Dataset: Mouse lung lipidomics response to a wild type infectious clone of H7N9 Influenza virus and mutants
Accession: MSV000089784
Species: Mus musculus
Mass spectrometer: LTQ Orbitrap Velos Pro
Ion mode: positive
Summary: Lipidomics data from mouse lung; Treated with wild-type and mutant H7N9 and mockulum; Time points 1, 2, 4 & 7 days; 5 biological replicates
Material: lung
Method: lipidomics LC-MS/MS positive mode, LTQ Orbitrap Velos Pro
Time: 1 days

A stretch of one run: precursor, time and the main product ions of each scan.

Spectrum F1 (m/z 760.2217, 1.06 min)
mz,intensity
505.155,999
281.042,679
283.060,598
504.087,475
503.170,411
431.106,405
282.129,390
429.082,340
430.031,300
371.083,208
575.644,191
354.989,182
343.056,165
742.270,148
341.023,115
355.987,100
743.267,94
221.047,89
417.028,84
677.149,84
341.975,77
265.036,66
679.631,63
416.401,58
432.294,54
741.487,51
223.146,49
699.599,48
521.128,47
357.210,45
697.464,44
405.426,42
716.308,42
225.920,42
715.560,42
445.339,42

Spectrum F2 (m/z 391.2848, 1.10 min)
mz,intensity
279.107,999
148.950,930
113.088,360
261.063,237
166.961,218
373.344,39
259.953,26
278.115,26
350.895,24

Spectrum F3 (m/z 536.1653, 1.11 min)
mz,intensity
299.062,999
281.051,837
149.045,585
415.037,465
344.976,233
359.028,148
221.084,133
167.055,117
341.018,116
223.063,111
326.965,62
239.095,56
147.066,49
225.042,37
503.108,22
355.070,21

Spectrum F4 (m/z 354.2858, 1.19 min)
mz,intensity
103.057,999
175.084,758
337.259,377
313.892,130
267.070,106
309.281,85
312.922,64
307.800,54
291.174,54
295.086,52
319.210,43
293.958,42
175.947,29
248.146,26
125.071,25
123.160,23
256.291,21
109.136,21
170.087,20

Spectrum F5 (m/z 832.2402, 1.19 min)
mz,intensity
355.070,999
299.062,444
221.084,443
281.051,306
149.045,285
285.011,249
225.043,206
415.035,185
359.028,165
239.095,151
341.017,146
344.976,134
343.911,85
181.938,65
181.964,64
412.922,64
658.513,62
377.261,59
363.005,58
173.022,57
569.148,56
172.795,54
147.039,53

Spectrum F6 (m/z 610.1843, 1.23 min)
mz,intensity
355.070,999
285.010,291
221.084,273
281.051,166
299.062,162
149.045,154
239.095,122
400.985,116
415.036,92
418.996,62
266.998,55
344.976,48
167.056,32
225.043,20

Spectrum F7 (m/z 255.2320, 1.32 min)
mz,intensity
237.210,999
219.170,173
213.947,117
195.099,57
123.139,50
197.107,46
151.016,44
211.076,34
179.060,32
196.203,31
181.191,29
121.010,27
141.171,24
153.118,23
163.213,23
164.056,23
217.835,23
199.086,22
101.132,22
177.023,20

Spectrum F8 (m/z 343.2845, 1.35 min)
mz,intensity
231.186,999
298.330,819
325.313,660
243.041,603
297.353,475
240.259,457
299.142,398
326.234,297
282.283,260
283.158,205
211.137,199
241.304,187
280.126,163
302.787,148
100.998,128
187.185,125
118.978,117
245.273,115
105.129,107
121.157,87
137.113,79
229.093,76
285.240,68
307.228,63
199.097,63
302.078,62
171.105,59
287.088,58
213.159,56
313.914,55
251.276,53
257.220,52
272.228,46
225.169,45
258.186,43
237.135,39

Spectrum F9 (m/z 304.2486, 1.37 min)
mz,intensity
287.121,999
286.175,731
259.169,340
233.134,336
199.144,211
241.295,168
269.153,160
288.026,136
264.222,125
230.141,120
262.886,111
175.222,111
243.749,108
276.140,107
262.188,93
113.053,90
302.050,83
232.099,75
234.934,66
97.005,60
255.999,60
123.115,58
149.079,53
248.260,50
202.144,47
142.040,44
258.296,44
290.021,43
261.231,40
183.032,38
268.288,36
209.176,33
136.890,29
90.990,27
185.189,25
260.042,23

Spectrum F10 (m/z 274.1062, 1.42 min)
mz,intensity
203.032,999
274.106,191
98.975,171
201.017,92
214.085,81
232.927,29
231.063,26

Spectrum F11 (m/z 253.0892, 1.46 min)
mz,intensity
235.172,999
217.161,184
194.997,166
207.114,158
193.095,136
209.037,106
197.239,87
127.153,86
211.076,80
137.166,74
194.184,70
177.156,69
175.108,51
128.999,47
175.971,42
169.082,41
211.937,31
209.876,30
155.109,30
125.055,29
225.152,27
152.024,25
121.039,24
128.077,24
134.907,22

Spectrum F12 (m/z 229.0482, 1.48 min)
mz,intensity
211.049,999
212.077,372
156.996,324
155.082,234
187.123,126
187.942,118
173.040,104
197.137,83
171.012,78
165.045,66
137.028,58
170.095,58
183.125,58
193.151,44
147.037,42
153.186,36
88.008,31
114.100,29
191.109,24
97.053,21

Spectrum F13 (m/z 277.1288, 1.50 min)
mz,intensity
98.975,999
233.059,596
206.030,439
191.048,305
205.028,268
234.090,188
231.045,160
253.861,109
235.852,101
267.064,70
253.800,62

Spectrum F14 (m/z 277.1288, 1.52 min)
mz,intensity
202.972,999
233.043,474
230.949,258
259.191,206
232.208,189
191.068,177
205.057,163
205.977,150
217.079,124
235.925,117
234.123,108
259.934,106
157.048,103
165.075,82
236.770,76
201.007,67
171.144,66
260.874,59
121.066,55
193.053,52
163.056,51
199.174,50
137.094,50
188.202,40
242.024,39
85.032,37
117.103,34
229.142,24
249.227,24
219.218,20

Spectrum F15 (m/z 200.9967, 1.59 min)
mz,intensity
159.970,999
157.027,463
142.004,260
177.981,253
159.006,183
118.967,171
160.014,146
100.957,92
173.993,75
133.991,73
115.980,68
185.033,66
170.010,58
140.996,56
125.972,56
139.988,49
136.954,45
175.038,35
114.115,30

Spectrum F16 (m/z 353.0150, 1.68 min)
mz,intensity
335.153,999
336.184,389
193.165,329
311.930,290
317.322,193
123.038,163
293.004,152
310.957,149
290.232,146
149.075,111
99.023,106
287.358,105
307.200,102
205.140,101
312.811,98
279.273,98
127.058,92
289.142,77
282.259,76
296.298,76
244.236,75
173.038,74
109.983,68
294.168,67
179.131,61
111.052,52
194.007,49
101.975,47
242.011,45
291.107,43
295.276,43
197.179,43
195.195,43
124.068,41
321.171,40
316.216,38

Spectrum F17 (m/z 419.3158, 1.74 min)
mz,intensity
275.029,999
127.102,561
293.095,336
401.146,196
378.794,145
149.026,143
85.112,85
377.874,77
359.048,76
376.972,68
374.114,59
356.199,59
402.277,57
305.153,38
384.195,32
361.242,29
375.932,28
319.675,25
365.333,24
335.757,24
265.088,23
140.944,22
296.367,22
147.044,21
281.190,20

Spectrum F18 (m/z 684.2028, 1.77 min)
mz,intensity
359.029,999
341.018,736
355.070,603
225.043,384
429.089,354
221.084,348
149.045,310
285.010,210
239.095,188
299.062,176
281.052,132
400.984,130
418.994,84
475.005,63
223.062,58
431.303,32
415.039,30
167.055,28
514.532,27
225.938,27
305.334,24
336.123,23
202.044,22

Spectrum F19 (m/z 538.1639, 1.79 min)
mz,intensity
149.045,999
301.059,855
299.062,802
281.052,672
283.049,665
346.974,412
417.036,356
300.063,298
282.052,268
151.042,255
167.055,191
344.975,145
328.964,145
361.029,144
221.085,133
150.044,130
343.017,127
225.044,113
345.976,105
223.068,100
147.066,91
327.965,69
359.032,56
227.038,49
222.084,47
239.094,44
325.999,44
446.248,38
124.113,34
234.195,34

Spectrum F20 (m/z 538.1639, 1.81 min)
mz,intensity
521.077,999
505.070,405
283.033,116
280.988,64
282.045,54
417.051,22

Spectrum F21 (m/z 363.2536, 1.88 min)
mz,intensity
247.051,999
265.193,242
148.967,206
345.213,141
346.285,78
321.908,65
327.226,47
285.145,42
252.186,35
303.357,30
204.912,29
141.161,26
137.101,24

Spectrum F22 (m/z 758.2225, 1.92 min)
mz,intensity
299.062,999
281.051,722
149.045,705
359.028,616
355.069,500
415.037,488
341.019,401
221.084,328
225.043,272
239.095,172
344.976,163
429.091,155
285.011,127
167.054,85
506.146,69
347.686,60
295.775,55
300.120,52
295.097,52
279.870,51
235.230,51
351.082,51
127.156,50
111.943,50
600.295,49

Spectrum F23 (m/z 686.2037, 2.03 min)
mz,intensity
431.067,999
429.197,510
430.131,339
357.157,144
341.025,104
343.067,96
355.149,84
371.082,73
342.044,60
356.015,57
373.134,46
669.323,43
431.895,41
668.456,41
446.063,34
605.271,33
653.232,32
281.118,24
433.205,21

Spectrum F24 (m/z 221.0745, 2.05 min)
mz,intensity
203.088,999
161.056,802
179.954,590
162.025,584
179.118,459
204.216,383
149.133,357
164.839,331
193.198,207
151.127,183
185.013,103
171.023,101
131.917,90
151.999,83
156.070,75
133.016,62
176.997,54
166.924,43
99.123,40

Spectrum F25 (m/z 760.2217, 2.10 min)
mz,intensity
505.064,999
280.964,574
431.113,364
429.145,349
283.058,335
503.105,295
504.101,280
282.013,159
357.125,154
430.121,149
340.968,142
742.271,110
221.022,105
575.411,99
356.126,91
743.206,88
431.897,85
355.059,74
371.240,70
445.220,64
342.976,61
299.681,60
417.144,50
527.422,49
342.097,43
416.015,41
659.506,41
265.130,41
184.039,41
725.861,37
578.632,36
447.059,34
328.001,34
519.249,34
324.930,34
520.127,33

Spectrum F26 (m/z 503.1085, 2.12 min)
mz,intensity
281.063,999
415.009,477
221.076,222
467.841,177
440.423,159
485.270,142
457.972,133
380.259,122
486.238,116
197.152,112
341.161,104
358.098,87
422.133,81
311.144,74
475.991,70
370.181,70
437.213,68
390.270,67
317.290,66
460.448,65
169.164,63
473.145,60
421.196,59
147.907,57
213.109,57
218.199,56
144.902,55
459.754,54
227.105,53
228.159,52
299.879,52
379.250,44
444.265,44
343.156,44
445.216,38
464.545,37

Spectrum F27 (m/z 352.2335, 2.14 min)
mz,intensity
334.255,999
289.176,873
335.254,434
99.082,193
307.227,172
113.059,163
255.165,155
278.207,140
311.943,110
310.935,109
140.912,107
231.082,93
294.049,89
115.126,88
155.084,84
131.124,82
306.248,65
123.084,63
137.104,63
293.049,62
121.069,58
111.116,57
310.245,56
249.226,55
79.114,53
206.007,52
256.115,48
207.133,47
125.052,46
309.386,42
95.118,41
205.114,40
209.198,40
292.278,39
146.182,35
191.189,34

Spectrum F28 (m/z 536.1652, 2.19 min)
mz,intensity
299.062,999
281.051,801
149.045,584
415.037,446
344.976,220
359.029,166
221.084,119
167.055,100
223.064,97
341.018,95
326.965,67
147.066,50
239.095,48
225.043,41
355.070,24
503.108,23

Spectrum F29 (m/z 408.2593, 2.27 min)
mz,intensity
363.248,999
390.270,725
345.195,417
391.408,171
367.814,129
111.008,95
279.031,90
245.010,82
329.190,80
363.973,79
179.004,78
334.074,68
327.158,64
392.110,60
218.135,51
312.773,51
95.105,50
387.821,46
359.933,46
205.063,45
305.133,43
367.211,43
177.194,43
292.314,42
227.269,42
349.798,42
194.975,36
93.118,34
211.214,34
311.024,31
250.878,31
333.311,31
220.232,30
310.233,29
278.267,29
315.700,28

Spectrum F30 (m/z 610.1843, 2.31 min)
mz,intensity
355.070,999
221.085,283
285.010,279
149.045,183
299.062,175
281.052,163
239.095,132
400.986,110
415.038,93
418.996,60
267.000,54
344.977,47
167.056,31

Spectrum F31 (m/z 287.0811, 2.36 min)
mz,intensity
177.004,999
269.251,224
270.238,132
227.028,112
205.002,58
199.067,31
231.126,28
159.159,27
258.991,24
246.059,24
178.073,24
217.171,24
203.060,23
243.115,21
147.111,21

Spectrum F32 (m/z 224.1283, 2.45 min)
mz,intensity
206.169,999
178.083,594
179.051,466
182.137,444
165.026,350
208.076,218
140.119,193
114.144,165
183.123,152
209.253,142
109.026,136
150.057,133
206.985,130
163.946,123
176.843,107
180.954,102
121.075,73
160.144,60
124.065,58
196.126,42

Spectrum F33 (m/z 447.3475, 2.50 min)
mz,intensity
289.066,999
431.008,679
141.058,649
307.229,236
85.043,208
148.976,83
429.278,68
343.110,46
402.308,29
341.162,27
404.799,27
412.289,24
287.755,22
275.147,21
431.909,21
289.903,20

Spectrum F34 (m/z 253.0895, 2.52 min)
mz,intensity
235.230,999
217.208,176
195.078,150
207.205,120
211.075,110
137.029,79
236.160,78
197.093,76
193.116,48
225.150,44
95.027,42
167.204,41
97.123,36
83.066,29
175.091,27
212.012,25
217.935,23
98.982,21

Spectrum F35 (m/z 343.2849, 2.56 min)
mz,intensity
231.104,999
240.289,779
325.224,575
119.049,496
243.162,428
298.103,390
282.144,336
326.164,287
244.119,168
185.139,131
145.061,130
189.153,114
101.079,107
280.265,104
299.112,92
262.932,86
286.034,83
240.944,79
301.983,78
270.232,76
284.178,74
285.163,71
315.184,70
265.747,60
301.109,58
173.089,58
155.029,54
300.033,53
324.088,48
165.134,45
306.308,43
277.348,43
131.940,41
209.188,41
282.854,41
199.018,40

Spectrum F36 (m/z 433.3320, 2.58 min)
mz,intensity
320.887,999
322.865,740
289.135,231
275.159,189
388.108,173
318.979,169
141.086,165
370.238,140
127.003,120
211.005,98
321.888,95
415.194,86
324.097,64
293.039,62
391.680,60
208.942,55
149.100,54
416.218,52
373.279,52
279.180,51
389.007,51
351.651,50
307.186,45
422.107,42
342.980,42
417.146,38
269.245,35
239.065,31
353.936,26
256.958,25
392.812,24
394.968,24
229.940,24
344.970,23
172.927,22
353.132,22

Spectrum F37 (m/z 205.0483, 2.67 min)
mz,intensity
163.934,999
187.221,430
145.002,303
188.132,252
148.997,210
161.134,116
169.183,106
135.175,95
143.184,60
146.074,55
188.870,53
156.939,52
114.085,49
121.148,45
177.025,45
173.910,45
194.124,42
134.139,40
174.954,26
143.969,24
160.030,22

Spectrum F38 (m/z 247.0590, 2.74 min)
mz,intensity
203.011,999
172.960,813
229.104,386
154.985,181
204.005,142
230.049,92
99.021,50
230.737,50
205.119,45
202.178,45
161.099,36
219.188,35
187.060,34
171.107,32
173.848,32
201.133,32
215.115,31
169.073,29
123.010,29
135.172,23
220.023,23
190.181,21
156.997,21

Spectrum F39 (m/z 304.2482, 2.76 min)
mz,intensity
286.170,999
287.175,951
259.158,683
241.091,679
272.094,226
273.076,211
243.796,163
260.070,106
261.121,87
127.000,86
242.241,82
245.179,77
217.872,74
258.203,72
195.119,72
262.112,71
276.136,70
269.296,68
132.097,68
191.043,65
214.037,61
198.207,55
246.134,55
160.111,54
206.199,54
248.186,54
256.264,52
213.177,52
130.980,51
209.105,50
200.066,50
223.086,49
236.184,45
222.246,44
172.209,42
230.106,42

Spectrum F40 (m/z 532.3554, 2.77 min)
mz,intensity
375.173,999
431.235,791
487.298,279
532.356,49
319.110,45
